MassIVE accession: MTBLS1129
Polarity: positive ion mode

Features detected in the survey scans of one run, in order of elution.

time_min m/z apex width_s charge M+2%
4.31 987.743 2.6e3 2 2 -
4.33 126.992 3.1e3 3 - -
4.34 199.183 5.7e3 3 - -
4.35 199.188 6.1e3 49 - -
4.35 262.236 6.0e3 2 - -
4.37 282.907 3.9e3 2 - -
4.37 786.608 2.7e3 5 - -
4.39 226.215 3.1e3 3 - -
4.39 245.135 6.2e3 4 - -
4.39 163.073 3.9e3 4 - -
4.39 323.080 3.0e3 3 - -
4.39 216.950 2.9e3 28 - -
4.40 246.151 5.3e3 4 - -
4.40 256.951 2.9e3 3 - -
4.41 761.587 3.0e3 55 - -
4.41 216.098 2.9e3 2 - -
4.42 210.184 3.0e3 3 - -
4.42 236.999 2.8e3 5 - -
4.43 282.903 4.0e3 4 - -
4.45 129.978 2.9e3 56 - -
4.47 249.915 2.8e3 16 - -
4.47 290.941 4.3e3 4 - -
4.48 218.148 3.9e3 4 - -
4.48 256.951 3.4e3 2 - -
4.48 237.002 3.0e3 2 - -
4.49 627.531 2.8e3 2 - -
4.51 192.137 2.8e3 4 - -
4.51 318.879 1.0e4 2 - -
4.51 101.950 8.1e3 2 - -
4.51 280.099 5.8e3 1 - -
4.51 216.950 3.5e3 81 - -
4.53 353.145 2.5e3 4 - -
4.53 181.121 3.0e3 3 - -
4.54 786.599 2.7e3 36 1 -
4.56 557.221 5.2e3 3 - -
4.56 558.227 3.3e3 3 - -
4.56 256.954 3.2e3 4 - -
4.57 231.907 6.9e3 173 - -
4.57 773.070 2.9e3 3 3 -
4.58 273.955 5.1e3 13 - -
4.58 282.907 4.3e3 5 - -
4.58 627.532 3.0e3 8 - -
4.59 265.190 3.2e3 3 - -
4.60 287.170 1.0e4 3 1 -
4.60 287.173 9.3e3 3 1 -
4.60 177.952 2.9e3 23 - -
4.62 367.135 8.2e3 3 1 -
4.62 256.951 3.4e3 6 - -
4.63 250.174 6.7e3 6 - -
4.65 290.941 4.2e3 2 - -
4.65 274.965 2.6e3 8 - -
4.66 249.915 2.7e3 12 - -
4.67 279.092 1.0e4 183 1 -
4.67 627.540 2.8e3 12 - -
4.67 362.192 4.7e3 3 - -
4.67 301.075 3.3e3 70 - -
4.68 232.927 9.6e3 158 - -
4.68 261.110 3.2e3 3 - -
4.68 290.945 4.6e3 16 - -
4.69 271.188 8.2e3 4 - -
4.70 171.992 3.6e3 101 - -
4.71 344.212 4.6e3 3 - -
4.72 223.063 2.6e3 3 - -
4.73 780.548 2.9e3 6 - -
4.73 270.168 2.6e3 3 - -
4.73 308.125 3.7e3 3 - -
4.74 782.564 5.0e3 7 1 -
4.76 215.092 4.2e3 141 - -
4.76 156.040 6.0e3 122 - -
4.76 165.045 4.2e3 235 - -
4.77 236.999 3.3e3 30 - -
4.78 359.290 6.3e3 3 1 -
4.79 158.963 7.6e3 4 - -
4.80 167.548 2.6e3 62 - -
4.81 140.999 7.6e3 47 - -
4.82 147.034 2.5e3 69 - -
4.82 176.971 3.0e3 106 - -
4.82 176.553 2.9e3 194 - -
4.83 290.944 4.4e3 3 - -
4.83 353.155 2.9e3 3 - -
4.84 261.110 2.6e3 11 - -
4.84 282.907 4.2e3 15 - -
4.84 129.978 3.4e3 33 - -
4.85 219.896 4.3e3 91 - -
4.86 309.129 6.3e3 3 1 -
4.86 290.941 4.4e3 4 - -
4.86 255.157 3.8e3 3 - -
4.87 365.276 4.5e3 3 1 -
4.89 350.138 2.6e3 4 - -
4.90 171.139 3.1e3 3 - -
4.90 290.945 4.5e3 84 - -
4.90 256.263 3.2e3 3 - -
4.92 208.943 4.0e3 150 - -
4.94 318.299 3.9e3 3 - -
4.94 344.874 3.8e3 182 - -
4.97 344.218 4.7e3 3 - -
4.97 249.918 2.7e3 2 - -
4.98 274.965 2.6e3 11 - -
4.98 288.287 9.4e3 7 1 -
4.98 245.080 5.1e3 3 - -
